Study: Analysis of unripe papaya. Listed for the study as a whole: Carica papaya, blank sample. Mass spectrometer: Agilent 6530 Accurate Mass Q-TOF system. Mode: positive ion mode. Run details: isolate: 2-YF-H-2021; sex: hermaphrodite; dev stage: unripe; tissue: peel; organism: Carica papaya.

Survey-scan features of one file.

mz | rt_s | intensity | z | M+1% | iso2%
426.219 | 2038 | 3.4e3 | 1 | 22 | -
361.221 | 2038 | 3.2e3 | - | - | -
380.336 | 2041 | 1.0e4 | 1 | 27 | -
363.310 | 2041 | 4.8e3 | 1 | 26 | -
319.283 | 2043 | 6.0e3 | 1 | 23 | -
336.310 | 2044 | 1.0e4 | 1 | 23 | -
199.169 | 2046 | 6.9e3 | 1 | 17 | -
111.117 | 2046 | 4.9e3 | - | - | -
275.258 | 2049 | 5.0e3 | - | - | -
292.283 | 2049 | 3.2e3 | 1 | 24 | -
130.159 | 2054 | 3.1e3 | - | - | -
122.053 | 2055 | 8.0e3 | - | - | -
923.012 | 2055 | 1.1e4 | - | - | -
337.144 | 2057 | 3.1e3 | - | - | -
121.051 | 2058 | 1.2e5 | - | - | -
922.010 | 2058 | 5.3e4 | - | - | -
261.109 | 2065 | 3.3e3 | - | - | -
239.128 | 2073 | 3.3e3 | - | - | -
121.051 | 2079 | 1.2e5 | 1 | 7 | -
922.010 | 2079 | 5.5e4 | 1 | 21 | 4
396.331 | 2080 | 3.3e3 | 1 | 25 | -
340.393 | 2081 | 6.7e3 | 1 | 33 | -
368.424 | 2087 | 1.5e4 | - | - | -
369.428 | 2088 | 4.4e3 | - | - | -
484.384 | 2088 | 3.1e3 | - | - | -
433.330 | 2090 | 6.8e3 | - | - | -
473.323 | 2090 | 3.4e3 | - | - | -
440.357 | 2090 | 3.3e3 | - | - | -
122.053 | 2098 | 8.8e3 | - | - | -
923.012 | 2099 | 1.1e4 | - | - | -
121.051 | 2101 | 1.3e5 | - | - | -
922.010 | 2101 | 5.5e4 | - | - | -
528.410 | 2103 | 3.1e3 | 1 | 31 | -
256.263 | 2116 | 3.7e3 | - | - | -
121.051 | 2122 | 1.5e5 | 1 | 7 | -
922.010 | 2122 | 5.7e4 | 1 | 22 | -
398.232 | 2123 | 5.4e3 | - | - | -
101.071 | 2128 | 1.4e4 | - | - | -
419.315 | 2129 | 4.7e3 | - | - | -
923.012 | 2140 | 1.1e4 | - | - | -
922.010 | 2142 | 5.3e4 | - | - | -
121.051 | 2143 | 1.4e5 | 1 | 7 | -
331.283 | 2147 | 3.3e3 | - | - | -
59.060 | 2153 | 3.9e3 | - | - | -
484.383 | 2162 | 3.3e3 | - | - | -
121.051 | 2165 | 1.5e5 | 1 | 6 | -
922.010 | 2165 | 5.9e4 | 1 | 20 | -
488.393 | 2169 | 1.1e4 | - | - | -
368.424 | 2171 | 1.4e4 | 1 | 28 | -
489.396 | 2172 | 3.7e3 | - | - | -
923.012 | 2185 | 1.1e4 | - | - | -
121.051 | 2186 | 1.5e5 | - | - | -
922.010 | 2186 | 5.4e4 | - | - | -
540.446 | 2190 | 3.1e3 | 1 | 35 | -
122.053 | 2193 | 9.4e3 | - | - | -
923.013 | 2195 | 1.1e4 | - | - | -
496.419 | 2196 | 3.8e3 | - | - | -
226.179 | 2200 | 5.7e3 | - | - | -
452.393 | 2201 | 5.1e3 | 1 | 30 | -
377.228 | 2203 | 3.5e3 | - | - | -
408.365 | 2204 | 5.0e3 | - | - | -
922.010 | 2206 | 5.4e4 | - | - | -
121.051 | 2207 | 1.5e5 | - | - | -
364.341 | 2208 | 4.3e3 | 1 | 25 | -
417.336 | 2214 | 8.2e3 | 1 | 30 | -
435.346 | 2214 | 4.9e3 | 1 | 37 | -
228.195 | 2219 | 5.3e3 | - | - | -
226.180 | 2219 | 4.0e3 | - | - | -
244.190 | 2220 | 3.6e3 | - | - | -
122.053 | 2226 | 1.0e4 | - | - | -
121.051 | 2229 | 1.6e5 | - | - | -
922.010 | 2229 | 5.7e4 | 1 | 20 | -
121.051 | 2250 | 1.6e5 | 1 | 7 | -
922.010 | 2250 | 5.9e4 | 1 | 21 | -
121.051 | 2272 | 1.5e5 | 1 | 7 | -
922.010 | 2272 | 5.4e4 | 1 | 21 | -
122.053 | 2292 | 1.1e4 | - | - | -
121.051 | 2293 | 1.5e5 | - | - | -
922.010 | 2293 | 5.6e4 | 1 | 21 | 4
922.010 | 2313 | 5.3e4 | - | - | -
121.051 | 2315 | 1.5e5 | 1 | 7 | -
121.051 | 2333 | 1.6e5 | 1 | 7 | -
922.010 | 2333 | 5.8e4 | - | - | -
923.012 | 2336 | 1.1e4 | - | - | -
663.453 | 2349 | 3.6e3 | - | - | -
121.051 | 2358 | 1.5e5 | 1 | 7 | -
922.010 | 2358 | 5.6e4 | 1 | 19 | -
922.010 | 2378 | 5.7e4 | - | - | -
122.053 | 2378 | 1.1e4 | - | - | -
121.051 | 2379 | 1.6e5 | - | - | -
923.012 | 2379 | 1.1e4 | - | - | -
922.010 | 2399 | 5.4e4 | 1 | 21 | 4
121.051 | 2399 | 1.5e5 | 1 | 6 | -
149.023 | 2430 | 6.9e3 | - | - | -
391.284 | 2431 | 4.2e4 | 1 | 26 | -
413.265 | 2431 | 4.0e3 | - | - | -
923.012 | 2442 | 1.1e4 | - | - | -
121.051 | 2444 | 1.5e5 | 1 | 7 | -
922.010 | 2444 | 5.4e4 | - | - | -
427.377 | 2445 | 2.1e4 | - | - | -
444.403 | 2446 | 7.7e3 | - | - | -
428.380 | 2447 | 6.8e3 | 1 | 22 | -
449.359 | 2447 | 6.5e3 | - | - | -
130.159 | 2460 | 1.4e4 | 1 | 12 | -
922.010 | 2462 | 5.3e4 | - | - | -
122.053 | 2464 | 1.0e4 | - | - | -
923.012 | 2465 | 1.1e4 | 1 | 24 | -
121.051 | 2465 | 1.4e5 | - | - | -
231.250 | 2475 | 3.0e3 | - | - | -
230.247 | 2477 | 1.6e4 | - | - | -
304.299 | 2481 | 9.3e3 | 1 | 29 | -
338.340 | 2482 | 3.8e3 | - | - | -
922.010 | 2487 | 6.3e4 | - | - | -
332.330 | 2490 | 3.2e3 | - | - | -
121.051 | 2491 | 1.5e5 | - | - | -
284.331 | 2498 | 8.9e3 | - | - | -
261.110 | 2498 | 6.9e3 | - | - | -
326.377 | 2498 | 3.2e3 | 1 | 31 | -
922.010 | 2507 | 6.0e4 | 1 | 20 | -
101.071 | 2507 | 1.3e4 | - | - | -
122.053 | 2508 | 9.1e3 | - | - | -
59.061 | 2513 | 3.8e3 | - | - | -
922.010 | 2530 | 6.0e4 | 1 | 20 | -
121.051 | 2530 | 1.1e5 | - | - | -
121.051 | 2534 | 1.0e5 | - | - | -
122.053 | 2536 | 6.7e3 | - | - | -
223.988 | 2538 | 5.6e3 | - | - | -
182.962 | 2540 | 1.0e4 | - | - | -
261.110 | 2547 | 3.4e3 | - | - | -
121.139 | 2550 | 4.2e3 | - | - | -
922.010 | 2551 | 6.0e4 | 1 | 20 | -
121.051 | 2555 | 7.4e4 | - | - | -
122.053 | 2557 | 5.6e3 | - | - | -
140.973 | 2571 | 4.4e3 | - | - | -
186.981 | 2572 | 4.6e3 | - | - | -
922.010 | 2573 | 6.0e4 | 1 | 20 | -
184.985 | 2573 | 1.0e4 | - | - | -
143.959 | 2574 | 1.2e4 | - | - | -
113.948 | 2575 | 3.4e3 | - | - | -
99.968 | 2575 | 1.0e4 | - | - | -
140.990 | 2575 | 4.9e3 | - | - | -
126.964 | 2576 | 9.7e3 | - | - | -
139.987 | 2576 | 5.2e3 | - | - | -
97.960 | 2577 | 3.5e3 | - | - | -
69.994 | 2577 | 5.9e3 | - | - | -
124.964 | 2577 | 1.4e4 | - | - | -
85.941 | 2577 | 4.9e3 | - | - | -
98.962 | 2577 | 1.5e4 | - | - | -
100.957 | 2578 | 6.4e3 | - | - | -
145.955 | 2578 | 5.1e3 | - | - | -
101.964 | 2578 | 4.3e3 | - | - | -
923.012 | 2578 | 1.2e4 | - | - | -
138.978 | 2579 | 4.6e3 | - | - | -
140.990 | 2579 | 5.2e3 | - | - | -
140.961 | 2580 | 7.6e3 | - | - | -
121.051 | 2581 | 6.9e4 | - | - | -
182.968 | 2583 | 4.0e3 | - | - | -
122.053 | 2584 | 4.7e3 | - | - | -
182.968 | 2585 | 3.6e3 | - | - | -
182.969 | 2589 | 3.3e3 | - | - | -
182.973 | 2594 | 3.8e3 | - | - | -
922.010 | 2595 | 6.0e4 | - | - | -
144.981 | 2600 | 3.1e3 | - | - | -
121.051 | 2608 | 5.1e4 | - | - | -
923.012 | 2615 | 1.3e4 | - | - | -
122.053 | 2616 | 4.3e3 | - | - | -
922.010 | 2616 | 6.4e4 | - | - | -
122.053 | 2620 | 3.8e3 | - | - | -
182.979 | 2621 | 4.6e3 | - | - | -
922.010 | 2638 | 6.3e4 | 1 | 19 | -
121.051 | 2638 | 5.2e4 | - | - | -
182.981 | 2642 | 3.9e3 | - | - | -
182.982 | 2646 | 3.6e3 | - | - | -
182.978 | 2648 | 4.0e3 | - | - | -
182.980 | 2652 | 4.0e3 | - | - | -
923.012 | 2657 | 1.2e4 | - | - | -
922.010 | 2660 | 6.4e4 | - | - | -
121.051 | 2660 | 4.5e4 | 1 | 8 | 2
121.051 | 2679 | 4.5e4 | 1 | 7 | -
182.981 | 2679 | 3.7e3 | - | - | -
922.010 | 2681 | 6.8e4 | 1 | 20 | -
